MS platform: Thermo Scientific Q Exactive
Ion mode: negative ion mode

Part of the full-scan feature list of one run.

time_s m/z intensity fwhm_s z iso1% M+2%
169 110.917 3.8e5 20 - - -
169 543.493 2.1e5 20 - - -
169 464.987 9.0e5 28 - - -
169 463.988 5.3e5 24 - - -
169 596.496 2.4e5 18 - - -
169 542.494 2.0e5 16 - - -
169 353.988 4.3e5 25 - - -
169 624.995 2.0e5 25 - - -
169 282.252 2.0e5 20 - - -
170 461.991 4.4e5 24 - - -
170 488.493 3.5e5 17 - - -
170 352.990 3.0e5 21 - - -
170 513.996 2.2e5 26 - - -
170 280.237 1.8e5 21 - - -
171 490.490 4.2e5 24 - - -
171 327.234 2.7e5 14 - - -
171 622.000 2.2e5 18 - - -
171 326.488 1.8e5 21 - - -
172 515.993 4.8e5 24 - - -
172 694.002 1.7e5 10 - - -
172 816.533 1.1e6 40 - - -
172 460.993 8.0e5 29 - - -
172 465.985 2.8e5 16 - - -
172 840.004 2.0e5 20 - - -
172 569.994 1.8e5 11 - - -
173 838.672 1.7e5 8 - - -
174 622.998 2.3e5 23 - - -
174 785.003 2.2e5 16 - - -
174 845.569 1.7e5 35 - - -
174 178.950 1.7e5 26 - - -
174 838.007 3.4e5 16 - - -
175 598.493 2.1e5 19 - - -
175 331.481 7.8e5 24 - - -
175 595.498 2.0e5 19 - - -
175 419.329 1.7e5 23 - - -
177 189.041 7.2e5 29 - - -
177 597.495 2.6e5 21 - - -
177 836.010 2.5e5 18 1 84 -
177 623.997 2.3e5 26 - - -
177 487.494 1.9e5 18 - - -
177 783.007 1.9e5 18 - - -
178 491.488 3.3e5 21 - - -
178 516.991 2.3e5 22 - - -
178 121.031 2.3e5 42 - - -
179 436.488 3.7e5 23 - - -
179 108.030 1.8e5 23 - - -
179 173.082 2.5e5 31 - - -
180 103.040 4.3e5 29 - - -
180 231.124 3.2e5 17 - - -
180 464.302 2.8e5 12 - - -
180 99.009 2.7e5 43 - - -
181 131.071 2.3e5 47 - - -
181 201.041 2.1e5 21 - - -
182 254.081 2.9e5 16 - - -
182 151.040 2.5e5 45 - - -
182 277.130 2.4e5 29 - - -
182 146.867 2.2e5 26 - - -
183 131.035 2.2e5 46 - - -
183 113.025 1.9e5 49 - - -
183 85.030 2.5e5 48 - - -
183 88.004 1.8e5 48 - - -
184 198.955 2.7e5 28 - - -
184 92.035 2.2e5 29 - - -
184 83.050 1.9e5 28 - - -
184 818.531 4.3e5 37 - - -
184 844.567 3.4e5 39 - - -
184 117.056 2.7e5 50 - - -
184 105.038 2.4e5 27 - - -
184 793.536 2.0e5 36 - - -
184 128.035 4.4e5 40 - - -
184 219.088 3.3e5 36 - - -
185 158.082 4.5e5 28 - - -
185 123.049 2.8e5 25 - - -
185 134.047 1.9e5 51 - - -
186 792.533 4.1e5 40 - - -
187 159.086 2.1e5 28 - - -
188 122.033 2.0e5 65 - - -
193 116.072 6.7e5 51 - - -
193 106.041 2.2e5 2 - - -
196 138.020 2.3e5 79 - - -
196 110.976 2.0e5 35 - - -
197 840.577 3.7e5 22 1 53 18
198 864.577 2.3e5 19 - - -
199 265.075 1.9e5 7 - - -
201 71.014 1.0e6 16 - - -
201 178.051 2.0e5 11 - - -
202 498.991 1.8e5 7 - - -
203 198.954 2.7e5 14 - - -
203 252.942 2.0e5 17 - - -
203 106.041 4.4e5 2 - - -
206 96.922 6.7e5 51 - - -
207 208.065 2.5e5 12 - - -
207 198.935 1.9e5 46 - - -
207 146.867 2.4e5 8 - - -
207 144.870 2.5e5 6 - - -
207 166.835 2.2e5 7 - - -
208 330.919 3.2e5 12 - - -
208 200.932 2.1e5 47 - - -
208 217.003 2.0e5 6 - - -
208 116.973 6.5e5 49 - - -
208 130.087 1.1e6 51 - - -
208 118.970 2.3e5 14 - - -
208 210.932 2.3e5 9 - - -
209 208.935 5.0e5 9 - - -
209 110.899 1.8e5 51 - - -
212 119.017 2.7e5 43 - - -
213 87.045 3.3e5 49 - - -
213 94.981 2.5e5 12 - - -
213 129.006 2.0e5 16 - - -
214 179.038 3.4e5 51 - - -
215 86.000 1.6e6 22 - - -
215 120.038 2.3e5 54 - - -
217 186.104 2.2e5 34 - - -
218 106.041 4.9e5 1 - - -
218 83.025 2.1e5 16 - - -
219 144.046 1.2e6 27 - - -
219 327.234 2.3e5 15 - - -
219 396.349 2.2e5 26 - - -
220 155.062 2.0e5 25 - - -
221 130.066 2.1e5 24 - - -
222 126.905 3.1e5 31 - - -
222 279.233 9.9e5 13 1 22 -
222 325.185 7.9e5 25 1 20 -
222 339.200 5.7e5 24 1 20 -
222 367.244 5.1e5 20 - - -
222 297.153 5.0e5 25 - - -
222 248.080 4.7e5 19 - - -
222 265.148 3.6e5 25 1 14 -
222 366.250 3.3e5 20 - - -
223 281.249 1.3e6 13 1 21 -
223 393.278 9.7e5 19 1 25 34
223 311.169 9.3e5 25 - - -
224 256.237 1.5e6 14 1 9 -
224 135.045 3.5e5 33 - - -
224 269.249 3.5e5 13 1 17 -
224 365.247 1.5e6 21 - - -
224 319.241 3.5e5 12 1 23 31
224 372.304 2.8e5 21 - - -
224 323.091 2.7e5 17 - - -
224 421.227 1.9e5 22 - - -
224 312.173 1.8e5 24 - - -
226 98.949 6.7e5 14 - - -
226 100.946 2.1e5 22 - - -
226 116.929 3.1e5 30 - - -
226 291.210 2.5e5 13 - - -
227 253.218 6.2e5 12 - - -
228 241.218 5.4e5 12 1 17 -
230 208.986 2.1e5 20 - - -
231 227.202 7.9e5 12 1 15 -
232 293.176 8.0e5 11 1 18 -
232 329.153 3.6e5 9 1 19 -
232 225.994 2.5e5 10 - - -
232 171.030 2.1e5 15 - - -
233 223.997 8.0e5 10 - - -
233 116.004 2.9e5 125 - - -
234 224.981 2.2e5 10 - - -
234 118.001 2.0e5 104 - - -
234 248.998 1.4e6 10 1 11 5
234 161.009 1.1e6 12 1 6 -
235 277.130 3.1e5 15 - - -
235 199.171 7.3e5 10 - - -
235 289.130 5.9e5 12 - - -
235 243.160 2.7e5 9 - - -
235 297.244 2.3e5 12 - - -
236 106.041 2.5e5 2 - - -
236 269.213 4.6e5 9 - - -
237 253.085 3.5e5 17 - - -
237 146.025 2.8e5 37 - - -
237 245.067 2.7e5 19 - - -
237 171.139 6.3e5 8 1 12 -
237 241.181 2.1e5 7 - - -
238 217.108 4.7e5 9 - - -
238 299.078 2.9e5 9 - - -
238 229.145 4.2e5 15 - - -
238 311.127 3.3e5 7 - - -
239 177.041 6.0e5 10 - - -
239 201.041 3.0e5 10 - - -
239 299.260 2.1e5 7 - - -
239 311.223 1.9e5 6 - - -
240 148.041 3.4e5 15 - - -
240 143.108 1.6e6 5 1 8 -
240 113.061 5.1e5 9 - - -
240 301.130 5.0e5 7 - - -
240 163.077 3.3e5 5 - - -
240 179.035 2.4e5 6 - - -
240 159.030 2.3e5 20 - - -
240 315.109 2.0e5 10 - - -
241 273.135 1.4e6 9 1 16 -
241 227.166 1.1e6 5 1 15 -
241 271.119 9.4e5 5 1 13 -
241 259.083 7.2e5 8 1 13 -
241 507.273 6.2e5 4 1 29 -
241 253.145 5.3e5 5 1 17 -
241 149.061 4.6e5 5 - - -
241 241.031 4.5e5 5 - - -
241 512.269 4.2e5 6 1 40 -
241 243.088 4.0e5 11 - - -
241 359.172 4.0e5 6 - - -
241 189.041 3.6e5 24 - - -
241 141.056 3.3e5 6 - - -
